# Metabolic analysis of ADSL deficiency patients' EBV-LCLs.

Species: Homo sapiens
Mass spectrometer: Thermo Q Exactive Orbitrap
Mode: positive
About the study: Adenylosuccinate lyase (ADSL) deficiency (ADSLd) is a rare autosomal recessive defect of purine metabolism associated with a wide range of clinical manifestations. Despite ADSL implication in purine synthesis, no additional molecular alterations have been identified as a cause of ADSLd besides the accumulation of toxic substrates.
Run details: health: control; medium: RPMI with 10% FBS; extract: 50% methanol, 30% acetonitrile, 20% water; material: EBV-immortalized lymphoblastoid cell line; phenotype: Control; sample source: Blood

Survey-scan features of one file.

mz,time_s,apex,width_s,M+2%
133.097,867,2.7e6,14,-
116.071,867,2.2e6,17,-
161.129,878,6.7e6,14,-
144.102,878,1.5e6,14,-
88.076,881,1.1e6,198,-
246.181,898,2.2e6,14,-
157.170,912,2.4e6,64,-
147.113,923,1.8e6,13,-
144.982,931,5.2e6,57,-
171.113,939,6.4e6,43,-
139.018,940,2.3e6,175,-
175.119,948,1.0e8,16,-
139.018,948,2.2e6,10,-
386.207,948,2.0e6,14,4
176.116,948,1.6e6,18,-
171.113,954,6.1e6,13,-
83.060,954,2.1e6,15,-
144.982,955,4.2e6,6,-
101.071,958,4.1e6,50,-
144.982,962,4.6e6,47,-
83.060,963,2.0e6,55,-
218.186,981,1.2e6,43,-
171.113,988,6.2e6,41,-
171.113,1009,6.2e6,15,-
144.982,1014,4.5e6,15,-
83.060,1014,1.8e6,128,-
101.071,1018,4.0e6,15,-
144.982,1021,4.1e6,10,-
171.113,1026,5.9e6,22,-
101.071,1026,3.9e6,42,-
139.018,1026,2.2e6,81,-
148.097,1026,1.4e6,128,-
139.018,1037,2.1e6,6,-
144.982,1042,4.5e6,32,-
101.071,1067,3.3e6,23,-
309.203,1081,1.0e6,30,-
208.939,1085,4.2e6,14,-
526.883,1085,3.8e6,14,-
212.936,1085,3.2e6,15,-
464.883,1085,3.0e6,14,-
548.865,1085,2.7e6,11,4
486.865,1085,2.5e6,11,3
105.042,1085,1.7e6,13,-
446.846,1085,1.6e6,13,-
610.865,1085,1.5e6,14,7
716.829,1085,1.2e6,13,-
128.948,1085,1.2e6,15,-
358.893,1085,1.0e6,14,-
274.910,1086,1.7e7,14,2
318.900,1086,1.1e7,14,2
252.928,1086,5.9e6,14,2
380.900,1086,5.8e6,14,3
340.882,1086,5.7e6,14,2
402.882,1086,4.4e6,14,3
380.874,1086,2.6e6,14,-
424.864,1086,2.2e6,13,5
358.918,1086,2.0e6,14,-
632.847,1086,1.8e6,13,6
570.847,1086,1.5e6,11,-
694.847,1086,1.3e6,13,7
442.901,1086,1.2e6,14,-
128.953,1087,1.9e8,16,1
168.946,1087,3.7e7,16,1
234.918,1087,3.3e7,14,1
296.918,1087,1.0e7,14,2
106.972,1088,2.4e6,19,-
105.042,1090,2.0e6,8,-
290.884,1092,2.1e6,11,-
334.874,1092,1.5e6,10,-
250.892,1094,4.8e6,11,7
312.892,1094,1.4e6,11,7
184.920,1095,5.8e6,11,7
144.927,1096,2.9e7,13,8
266.866,1097,2.1e6,10,-
78.956,1099,3.5e6,15,-
200.894,1099,3.2e6,11,-
282.840,1101,1.4e6,13,-
160.901,1102,1.7e7,14,14
216.868,1104,1.7e6,13,-
176.875,1105,8.8e6,10,22
94.930,1105,5.8e6,13,-
96.928,1105,9.6e5,13,-
250.051,1108,4.5e6,23,-
139.018,1119,2.0e6,29,-
128.954,1129,3.2e6,100,-
171.113,1171,5.6e6,80,-
72.081,1176,1.2e6,107,-
104.071,1178,2.5e6,137,-
89.107,1178,1.9e6,106,-
148.097,1178,1.2e6,85,-
139.018,1179,2.5e6,63,-
189.123,1179,1.1e6,269,-
171.113,1180,5.9e6,33,-
139.018,1192,2.2e6,11,-
139.018,1197,2.3e6,6,-
139.018,1207,2.3e6,22,-
124.087,1212,1.4e6,13,-
124.087,1228,1.2e6,12,-
139.018,1233,2.3e6,73,-
305.252,1233,1.0e6,236,-
234.077,1234,6.4e6,72,4
124.087,1251,1.2e6,18,-
287.222,1258,1.8e6,248,-
304.248,1260,5.9e6,243,-
171.113,1265,7.0e6,44,-
194.085,1265,3.5e6,208,-
214.091,1265,1.6e6,233,-
171.113,1271,5.8e6,18,-
276.196,1274,1.4e6,19,-
171.113,1312,6.3e6,67,-
146.980,1312,4.0e6,66,-
166.098,1312,2.2e6,54,-
101.071,1317,3.9e6,68,-
144.982,1326,8.4e6,58,-
144.982,1336,8.5e6,10,-
144.982,1349,8.8e6,71,-
118.086,1349,6.7e6,89,-
143.082,1360,2.2e6,83,-
171.113,1374,6.2e6,55,-
146.980,1376,4.0e6,89,-
144.982,1415,7.9e6,9,-
144.982,1424,8.1e6,9,-
101.071,1425,6.1e6,106,-
304.300,1425,1.9e6,38,3
228.269,1425,1.5e6,29,-
146.980,1430,3.8e6,14,-
143.082,1430,3.0e6,74,-
144.982,1432,8.5e6,72,-
171.113,1432,5.7e6,15,-
166.098,1432,3.8e6,125,-
125.071,1432,1.6e6,118,-
171.113,1441,5.9e6,13,-
125.071,1441,1.7e6,25,-
101.071,1442,6.5e6,22,-
83.060,1444,5.2e6,128,-
171.113,1463,6.3e6,31,-
101.071,1477,7.4e6,36,-
101.071,1497,6.8e6,9,-
